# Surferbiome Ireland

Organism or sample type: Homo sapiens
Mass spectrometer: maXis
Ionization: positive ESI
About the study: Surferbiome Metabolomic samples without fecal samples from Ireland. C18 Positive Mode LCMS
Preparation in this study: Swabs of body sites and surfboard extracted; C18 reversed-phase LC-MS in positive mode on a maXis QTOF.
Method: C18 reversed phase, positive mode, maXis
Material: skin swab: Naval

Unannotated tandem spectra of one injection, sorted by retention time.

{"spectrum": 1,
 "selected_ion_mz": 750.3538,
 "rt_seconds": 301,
 "mz_values": [117.0683, 123.0454, 143.0739, 167.0824, 169.1003, 181.0504, 195.1159, 253.1591, 271.1667, 283.1695, 304.1658, 313.1837, 315.1941, 331.1963, 373.2000, 409.2526, 439.2289, 493.2298, 553.2642, 563.3558, 613.2845, 614.2900, 615.2899, 673.3033, 695.2796, 731.4092, 747.4490, 750.3549],
 "intensity_values": [235, 285, 245, 300, 333, 213, 346, 764, 210, 270, 218, 801, 328, 233, 263, 260, 245, 248, 346, 223, 884, 496, 210, 486, 223, 270, 218, 999]}

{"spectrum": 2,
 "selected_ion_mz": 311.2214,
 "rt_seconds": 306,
 "mz_values": [94.0708, 119.0830, 123.1247, 149.0581, 149.1329, 151.1116, 153.0574, 153.1263, 155.1104, 163.0779, 163.1121, 173.1046, 177.0895, 178.1227, 189.1113, 197.0994, 199.0999, 201.1668, 229.1942, 231.2061, 236.0947, 260.1026, 275.1989, 277.2163, 290.1245, 290.1550, 291.2119, 293.2043],
 "intensity_values": [396, 384, 426, 353, 420, 737, 402, 384, 639, 457, 408, 378, 347, 420, 999, 439, 408, 402, 432, 500, 360, 469, 366, 512, 420, 475, 353, 353]}

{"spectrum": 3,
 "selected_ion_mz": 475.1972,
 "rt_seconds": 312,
 "mz_values": [89.0586, 105.0338, 117.0891, 117.1033, 149.0224, 149.0595, 150.0630, 163.0760, 164.0775, 173.1357, 193.0903, 216.0650, 223.1312, 227.1251, 237.0775, 249.1532, 265.1436, 269.1357, 302.2094, 322.1275, 355.1624, 359.1123, 359.2178, 415.1892, 429.3342, 456.3200, 473.2878, 475.2036],
 "intensity_values": [135, 196, 142, 127, 183, 477, 119, 999, 142, 133, 118, 122, 204, 98, 172, 102, 95, 90, 94, 94, 172, 89, 96, 118, 187, 90, 190, 506]}

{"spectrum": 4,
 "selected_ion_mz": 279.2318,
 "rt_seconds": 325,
 "mz_values": [107.0850, 111.1161, 117.0693, 123.1138, 127.8453, 129.0664, 135.0810, 145.0975, 149.0947, 149.1311, 162.1047, 165.0845, 176.0965, 179.0899, 190.8870, 191.0871, 204.0947, 205.1221, 233.2266, 234.2355, 243.1660, 243.1939, 248.2010, 259.2061, 260.2023, 262.1845, 277.2212, 279.2295],
 "intensity_values": [417, 478, 738, 608, 434, 565, 452, 573, 547, 452, 434, 417, 556, 486, 408, 600, 504, 608, 547, 495, 434, 530, 791, 513, 687, 600, 877, 999]}

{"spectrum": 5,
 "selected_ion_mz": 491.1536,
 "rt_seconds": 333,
 "mz_values": [86.0995, 105.0333, 149.0597, 150.0659, 151.1060, 159.1468, 160.9895, 161.1012, 187.1155, 197.0115, 197.0989, 249.0552, 267.0559, 299.1592, 334.0973, 334.1681, 335.0979, 336.0949, 345.0686, 346.2824, 361.7128, 371.0753, 389.0934, 455.3127, 474.3554, 475.1064, 488.3654, 489.2644],
 "intensity_values": [37, 122, 127, 51, 33, 40, 101, 34, 34, 63, 38, 37, 47, 37, 999, 61, 138, 48, 71, 36, 38, 119, 45, 33, 39, 132, 34, 44]}

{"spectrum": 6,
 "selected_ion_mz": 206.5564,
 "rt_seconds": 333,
 "mz_values": [105.0338, 107.0448, 107.0818, 149.0701, 149.1308, 153.0229, 160.9964, 161.9956, 165.1133, 166.0920, 171.0939, 179.0045, 195.0477, 196.1242, 197.0128, 198.0157, 204.0527],
 "intensity_values": [999, 458, 291, 402, 395, 42, 319, 333, 687, 423, 423, 340, 728, 500, 652, 375, 451]}

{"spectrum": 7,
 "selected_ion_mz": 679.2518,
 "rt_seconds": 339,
 "mz_values": [137.1380, 208.1336, 223.1356, 227.1622, 245.1382, 245.2270, 281.1796, 337.1060, 337.2355, 337.2751, 338.1064, 355.2889, 357.2284, 363.1816, 365.1360, 365.2338, 366.1383, 367.1448, 367.2003, 367.2432, 369.2200, 439.2474, 641.4291, 659.4420, 660.4630, 676.3708, 677.3421, 677.3955],
 "intensity_values": [53, 42, 67, 39, 43, 47, 55, 624, 50, 41, 151, 49, 40, 45, 999, 43, 252, 59, 46, 100, 43, 47, 48, 40, 49, 67, 50, 74]}

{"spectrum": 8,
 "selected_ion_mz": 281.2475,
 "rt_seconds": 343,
 "mz_values": [81.0714, 85.1027, 93.0671, 95.0861, 103.0417, 109.0997, 119.0865, 125.0989, 125.1333, 128.1127, 133.1048, 137.1344, 141.1261, 150.0596, 151.1110, 155.1450, 163.1438, 179.1402, 180.1464, 185.1250, 193.1979, 199.1222, 199.2036, 217.1917, 241.2137, 253.2018, 264.1897, 265.1464],
 "intensity_values": [690, 463, 634, 585, 495, 999, 398, 520, 414, 495, 422, 910, 382, 430, 439, 406, 455, 398, 455, 479, 414, 406, 503, 439, 536, 414, 503, 861]}

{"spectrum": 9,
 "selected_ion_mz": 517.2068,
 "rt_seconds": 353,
 "mz_values": [81.9058, 93.0683, 96.9244, 104.1072, 105.0331, 113.0711, 124.9972, 139.0721, 149.0599, 150.0649, 177.1252, 184.0740, 184.1192, 193.0856, 209.1240, 225.1197, 227.1554, 233.0797, 242.1614, 273.1366, 307.1182, 351.1446, 443.2442, 500.3119, 502.3322, 506.8444, 514.3555, 515.2916],
 "intensity_values": [45, 51, 48, 581, 55, 47, 71, 47, 999, 105, 60, 923, 55, 414, 45, 48, 42, 193, 48, 45, 199, 98, 45, 51, 91, 46, 46, 82]}

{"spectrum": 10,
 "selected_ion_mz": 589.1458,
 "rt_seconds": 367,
 "mz_values": [105.0326, 133.0870, 139.0369, 143.1024, 163.0701, 177.1149, 186.1189, 189.1173, 194.1522, 212.2081, 213.1619, 221.1349, 231.1362, 242.2891, 243.1439, 287.1827, 314.1928, 315.2472, 335.2107, 365.1322, 365.1764, 366.1388, 389.0918, 416.1709, 497.3524, 586.4525, 587.1922, 589.1400],
 "intensity_values": [765, 999, 388, 333, 328, 517, 358, 383, 353, 373, 328, 502, 447, 363, 408, 333, 343, 383, 378, 597, 368, 552, 333, 358, 338, 383, 412, 552]}

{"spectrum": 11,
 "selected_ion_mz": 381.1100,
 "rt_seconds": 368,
 "mz_values": [94.0747, 95.0839, 123.0806, 123.1181, 126.1271, 135.0786, 136.1087, 178.1148, 192.1385, 211.0979, 211.9768, 223.1646, 223.2003, 231.1365, 232.0894, 254.2184, 260.7186, 267.1710, 288.2215, 307.2729, 340.6574, 357.2885, 362.2909, 364.2468, 365.1199, 365.2643, 379.1563, 381.1104],
 "intensity_values": [71, 80, 84, 77, 71, 89, 92, 89, 92, 102, 94, 85, 120, 99, 105, 77, 95, 71, 107, 72, 95, 104, 108, 95, 77, 79, 113, 999]}

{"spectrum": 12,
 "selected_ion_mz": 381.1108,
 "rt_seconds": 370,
 "mz_values": [106.0744, 107.0841, 131.0637, 134.1078, 145.0999, 146.8941, 149.1359, 160.1291, 167.0415, 192.0478, 208.1940, 209.1214, 215.1462, 219.1386, 225.2304, 229.9897, 237.2173, 250.1527, 251.1819, 289.0627, 323.2604, 325.2040, 329.2492, 365.2676, 365.3101, 379.1669, 379.2985, 381.1113],
 "intensity_values": [110, 101, 73, 123, 81, 80, 114, 93, 102, 83, 99, 80, 86, 75, 89, 89, 91, 71, 84, 96, 88, 83, 84, 76, 101, 68, 89, 999]}
